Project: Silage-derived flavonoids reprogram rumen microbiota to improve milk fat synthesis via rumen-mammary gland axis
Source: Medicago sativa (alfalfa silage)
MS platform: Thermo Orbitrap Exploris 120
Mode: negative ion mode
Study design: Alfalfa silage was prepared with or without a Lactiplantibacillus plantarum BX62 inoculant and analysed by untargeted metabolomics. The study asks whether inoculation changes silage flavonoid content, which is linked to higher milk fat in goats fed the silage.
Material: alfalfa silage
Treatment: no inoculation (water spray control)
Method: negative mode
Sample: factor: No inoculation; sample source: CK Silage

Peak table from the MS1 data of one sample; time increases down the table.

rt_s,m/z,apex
322,805.511,1.2e6
322,725.509,1.0e6
322,321.209,9.7e5
323,633.365,6.6e6
323,563.502,2.5e6
323,317.224,4.6e6
323,393.276,2.7e6
323,801.480,1.2e6
323,381.172,1.0e6
325,647.442,1.5e6
325,307.263,1.0e6
325,583.412,9.8e5
325,612.474,5.0e6
325,599.524,1.9e6
325,639.494,1.8e6
325,459.346,1.7e6
325,594.464,1.7e6
325,326.268,9.8e5
326,363.265,6.6e6
326,390.285,1.9e6
326,495.323,1.6e6
326,375.183,1.5e6
326,79.906,9.2e5
326,82.908,9.8e5
327,79.906,2.0e6
327,80.128,1.3e6
327,80.017,1.1e6
327,461.183,3.2e6
327,365.162,2.7e6
327,1025.491,1.7e6
327,571.314,1.0e6
327,369.274,9.2e5
327,379.214,9.2e5
328,354.300,3.7e6
328,426.299,2.8e6
328,390.275,2.5e6
328,590.490,1.8e6
328,417.295,1.3e6
329,269.247,6.6e6
329,462.276,1.8e6
329,489.295,1.6e6
329,312.253,1.0e6
329,509.338,2.4e6
329,392.242,1.8e6
329,513.235,1.4e6
329,431.311,4.6e6
329,694.506,1.7e6
329,662.501,1.1e6
330,468.240,1.4e6
330,716.593,1.1e6
331,90.723,1.3e6
331,285.242,9.9e5
331,430.307,9.2e5
331,287.222,6.7e6
331,687.340,3.6e6
331,763.352,1.4e6
331,574.458,1.3e6
331,569.298,1.1e6
332,631.349,1.3e6
332,705.350,1.1e6
332,356.279,1.6e6
332,295.263,1.3e6
334,748.474,3.6e6
334,499.162,2.5e6
334,295.174,1.4e6
334,479.222,1.2e6
335,631.488,3.1e6
335,728.474,2.4e6
335,351.183,1.1e6
335,941.201,3.2e6
335,968.220,2.4e6
335,862.678,2.0e6
336,894.682,2.0e6
336,1034.672,9.1e5
336,319.240,3.6e6
336,567.533,1.6e6
336,372.302,1.0e6
337,383.188,4.1e6
337,91.060,9.9e5
337,583.314,4.3e6
337,556.286,4.3e6
337,90.612,4.2e6
337,848.488,3.0e6
337,90.723,1.9e6
337,859.525,1.6e6
337,665.354,1.5e6
337,671.345,1.2e6
337,871.558,9.9e5
338,719.362,4.4e6
338,518.282,3.1e6
338,845.425,2.7e6
338,624.291,1.4e6
338,551.284,1.2e6
338,703.335,1.1e6
338,658.370,1.1e6
338,279.126,1.9e6
338,139.006,1.3e6
339,661.397,1.2e6
339,511.354,1.1e6
339,572.478,1.1e6
339,557.285,9.5e5
339,629.334,7.5e6
339,847.485,6.1e6
339,515.263,3.7e6
339,623.287,3.5e6
339,402.300,3.1e6
339,194.905,2.2e6
339,229.047,1.7e6
339,829.474,1.6e6
339,815.456,1.4e6
339,82.954,1.1e6
339,465.295,1.1e6
340,438.276,2.3e6
340,607.350,1.3e6
340,587.287,1.1e6
340,502.225,9.6e5
340,657.366,2.7e6
341,609.391,4.6e6
341,636.410,1.1e6
341,746.291,1.1e6
341,819.412,9.8e5
341,846.427,1.5e6
341,633.435,1.6e6
341,813.434,1.3e6
342,745.287,2.8e6
342,811.419,1.6e6
342,788.421,1.3e6
342,339.325,1.3e6
342,785.404,7.4e6
342,527.287,5.7e6
342,748.474,2.5e6
342,809.494,1.9e6
342,879.398,1.3e6
342,836.512,9.9e5
343,159.978,2.2e6
343,847.436,1.3e6
344,161.913,1.8e6
345,134.894,5.8e6
345,200.858,2.6e6
345,158.966,1.0e6
346,258.900,1.0e6
346,216.853,1.6e6
347,98.939,6.1e6
347,431.315,3.2e6
347,117.928,3.0e6
347,561.427,1.6e6
347,739.526,1.1e6
347,156.980,7.6e6
347,671.464,7.3e6
347,695.463,6.4e6
347,669.447,3.6e6
347,76.165,3.5e6
347,659.463,3.4e6
347,102.932,3.3e6
347,693.447,3.3e6
347,467.292,1.9e6
347,114.934,1.6e6
347,99.925,1.6e6
347,494.310,1.5e6
347,76.277,1.5e6
347,741.541,1.2e6
347,588.446,1.0e6
347,638.425,9.5e5
348,297.279,4.7e6
348,160.973,4.4e6
348,700.498,1.3e6
348,611.406,4.6e6
348,697.478,3.9e6
348,136.891,3.6e6
348,635.451,4.0e6
348,691.432,1.8e6
348,710.483,1.7e6
348,525.451,1.3e6
348,662.482,1.2e6
349,649.458,2.0e6
350,473.281,1.9e6
350,135.894,1.3e6
350,615.493,6.2e6
350,670.433,9.3e5
351,112.985,1.4e6
351,673.504,1.2e6
351,381.336,1.1e6
351,688.400,9.4e5
352,253.034,3.6e6
352,103.003,2.5e6
352,477.393,1.7e6
352,269.211,1.4e6
352,257.211,1.4e6
352,491.256,1.9e6
352,719.362,1.9e6
352,390.299,1.6e6
352,1028.511,1.5e6
352,909.410,1.3e6
352,417.201,1.0e6
352,476.251,9.9e5
352,677.352,9.6e5
353,160.935,1.5e6
354,1027.508,2.9e6
354,925.404,1.8e6
354,553.424,1.4e6
354,182.988,9.1e5
354,293.211,5.5e6
354,243.195,1.4e6
355,591.259,1.8e6
355,301.034,1.1e6
355,146.965,1.0e6
355,311.294,1.0e6
355,612.519,2.6e6
356,490.248,1.1e6
